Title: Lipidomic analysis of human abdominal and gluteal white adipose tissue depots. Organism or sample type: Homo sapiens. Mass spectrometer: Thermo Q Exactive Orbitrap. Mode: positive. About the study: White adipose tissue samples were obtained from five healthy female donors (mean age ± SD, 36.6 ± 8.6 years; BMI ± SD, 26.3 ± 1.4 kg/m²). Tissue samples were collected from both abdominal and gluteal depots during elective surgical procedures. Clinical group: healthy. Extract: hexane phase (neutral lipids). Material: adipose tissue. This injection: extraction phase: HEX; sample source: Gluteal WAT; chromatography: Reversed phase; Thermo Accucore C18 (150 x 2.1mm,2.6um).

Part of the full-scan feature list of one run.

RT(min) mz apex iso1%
12.69 651.3364 7.2e4 -
12.74 922.2926 4.5e5 90
12.74 678.5683 4.4e5 44
12.74 743.5812 3.8e5 51
12.74 683.5241 3.1e5 38
12.74 568.4287 2.1e5 -
12.74 759.5540 8.6e4 -
12.74 270.2798 8.5e4 -
12.74 385.1546 7.8e4 -
12.74 424.2034 7.3e4 -
12.78 603.4975 5.9e5 39
12.78 738.6256 5.6e5 50
12.78 598.5419 4.2e5 40
12.78 717.5654 1.5e5 -
12.78 609.5944 1.2e5 -
12.78 342.8694 8.0e4 -
12.82 795.6127 4.6e5 52
12.82 644.5632 2.7e5 53
12.82 649.5182 1.8e5 -
12.87 712.6085 2.2e5 49
12.87 577.4818 2.2e5 -
12.87 358.8546 9.4e4 -
12.87 429.3735 7.7e4 -
12.87 514.3776 7.1e4 -
12.91 764.6414 6.9e5 52
12.91 790.6569 6.9e5 48
12.91 619.4924 1.5e5 -
12.91 464.8956 1.1e5 -
12.91 709.5432 1.0e5 -
12.91 725.5213 9.4e4 -
12.91 427.8474 8.7e4 -
12.91 412.8541 8.7e4 -
12.91 317.1155 8.4e4 -
12.91 454.8666 8.4e4 -
12.91 415.1066 8.3e4 -
12.91 307.8573 7.6e4 -
12.91 401.2182 7.0e4 -
12.96 419.3527 1.2e6 33
12.96 531.4786 1.0e6 45
12.96 562.5207 5.9e5 50
12.96 714.5889 3.2e5 45
12.96 662.5733 3.0e5 -
12.96 614.5367 2.7e5 46
12.96 704.5832 2.6e5 43
12.96 415.2734 1.6e5 -
12.96 436.8717 1.2e5 -
12.96 535.4732 1.1e5 -
12.96 313.3664 1.1e5 -
12.96 696.5781 9.8e4 -
12.96 454.2939 9.3e4 -
12.96 495.8349 7.5e4 -
12.96 751.6287 7.4e4 -
13.00 368.8834 1.7e5 -
13.00 546.8325 8.9e4 -
13.00 284.9106 8.4e4 -
13.00 372.1668 8.3e4 -
13.00 943.7383 8.1e4 -
13.00 255.1959 7.6e4 -
13.00 838.7488 7.5e4 -
13.00 391.1080 7.4e4 -
13.00 850.7178 7.3e4 -
13.00 532.8831 6.3e4 -
13.04 640.5546 1.2e5 -
13.04 349.0607 9.4e4 -
13.04 666.5687 9.0e4 -
13.09 591.3979 3.2e5 -
13.09 728.6071 1.1e5 -
13.09 417.3466 9.0e4 -
13.09 558.4028 7.4e4 -
13.13 301.1416 8.2e5 20
13.13 441.2986 3.7e5 -
13.13 478.8450 1.0e5 -
13.13 917.8012 6.1e4 -
13.18 335.1259 6.7e5 -
13.18 901.6695 1.3e5 -
13.18 426.8426 7.9e4 -
13.18 504.8611 6.7e4 -
13.22 414.2705 1.0e6 -
13.22 725.6127 9.1e4 -
13.27 646.5773 3.2e5 -
13.27 651.5332 2.7e5 -
13.27 455.3144 8.0e4 -
13.31 469.3301 1.6e5 -
13.31 742.6210 1.5e5 -
13.31 504.3909 8.2e4 -
13.31 486.3799 8.2e4 -
13.36 711.5149 7.4e5 45
13.36 621.5465 3.9e5 -
13.36 703.5481 2.4e5 -
13.36 698.5940 2.3e5 65
13.36 818.1894 1.9e5 75
13.36 756.6373 1.9e5 -
13.36 392.2655 1.2e5 -
13.36 798.6822 1.1e5 -
13.36 404.3015 8.8e4 -
13.36 279.1807 8.3e4 -
13.36 359.2055 8.1e4 -
13.40 666.6039 1.1e6 44
13.40 603.5361 1.1e6 46
13.40 687.5353 1.1e6 47
13.40 682.5788 7.3e5 -
13.40 729.5838 4.1e5 -
13.40 703.5099 2.4e5 -
13.40 652.5875 1.7e5 -
13.40 783.6120 1.3e5 -
13.40 803.6391 1.2e5 -
13.40 429.2613 1.0e5 -
13.40 552.1979 8.7e4 -
13.40 252.9976 8.1e4 -
13.40 330.3372 8.1e4 -
13.40 919.8166 7.8e4 -
13.44 633.5083 6.2e5 47
13.44 683.5014 3.5e5 -
13.44 829.6545 1.5e5 -
13.44 824.7001 1.3e5 -
13.44 549.4887 1.2e5 -
13.44 267.2324 9.6e4 -
13.44 261.1116 8.9e4 -
13.44 866.7791 8.5e4 -
13.49 685.4990 1.5e6 41
13.49 313.2739 1.5e6 19
13.49 656.5623 1.4e6 -
13.49 703.5691 7.9e5 -
13.49 664.5874 7.2e5 43
13.49 698.6145 7.2e5 -
13.49 595.5308 5.6e5 -
13.49 669.5433 4.2e5 -
13.49 702.4899 4.0e5 -
13.49 675.4708 3.6e5 38
13.49 521.3826 3.3e5 35
13.49 753.4876 3.2e5 -
13.49 649.4817 2.5e5 33
13.49 529.4627 2.0e5 -
13.49 676.5003 1.7e5 -
13.49 779.6598 1.4e5 -
13.49 782.6863 1.4e5 -
13.49 717.5646 9.1e4 -
13.49 253.1804 8.7e4 -
13.49 809.6294 8.6e4 -
13.49 908.7894 7.9e4 -
13.49 446.8888 7.9e4 -
13.53 660.5265 6.9e5 -
13.53 493.3514 1.7e5 -
13.53 527.4045 1.4e5 -
13.53 285.2065 1.1e5 -
13.53 674.4127 1.0e5 -
13.53 550.4175 8.8e4 -
13.53 537.3567 8.8e4 -
13.53 257.1000 8.6e4 -
13.58 385.2107 1.1e5 -
13.58 266.1732 8.5e4 -
13.58 278.8939 7.9e4 -
13.63 586.5420 8.3e5 -
13.63 607.4715 2.5e5 -
13.63 659.4807 1.8e5 -
13.63 551.5039 1.4e5 -
13.71 785.6276 1.2e5 -
13.76 685.5391 1.6e6 43
13.76 701.5130 4.9e5 44
13.76 936.8241 3.1e5 -
13.76 508.5100 2.8e5 -
13.76 996.3116 2.6e5 96
13.76 778.6565 2.4e5 -
13.76 630.6199 2.3e5 -
13.76 655.3365 1.8e5 -
13.76 804.6729 1.5e5 -
13.76 579.5843 1.5e5 -
13.76 879.8190 1.4e5 -
13.76 901.8065 1.3e5 -
13.76 682.3642 1.1e5 -
13.76 436.8719 1.1e5 -
13.76 425.3661 9.2e4 -
13.76 363.2535 9.0e4 -
13.76 687.2026 8.2e4 -
13.81 708.6141 9.2e5 46
13.81 272.2589 8.7e5 17
13.81 378.2493 8.7e5 21
13.81 279.1596 8.5e5 -
13.81 313.1438 8.4e5 -
13.81 371.3163 8.0e5 -
13.81 626.5733 6.5e5 41
13.81 411.3995 6.0e5 -
13.81 419.3164 5.7e5 26
13.81 428.4261 4.8e5 -
13.81 806.6881 4.0e5 59
13.81 780.6721 4.0e5 54
13.81 752.6405 3.3e5 55
13.81 343.2959 3.1e5 -
13.81 726.6251 2.5e5 57
13.81 341.3055 2.4e5 -
13.81 694.5988 2.0e5 -
13.81 850.7171 1.7e5 -
13.81 637.3062 1.7e5 -
13.81 754.6552 1.6e5 -
13.81 531.4094 1.6e5 -
13.81 476.3301 1.5e5 -
13.81 273.1854 1.4e5 -
13.81 926.7474 1.4e5 -
13.81 288.2538 1.3e5 -
13.81 533.4425 1.3e5 -
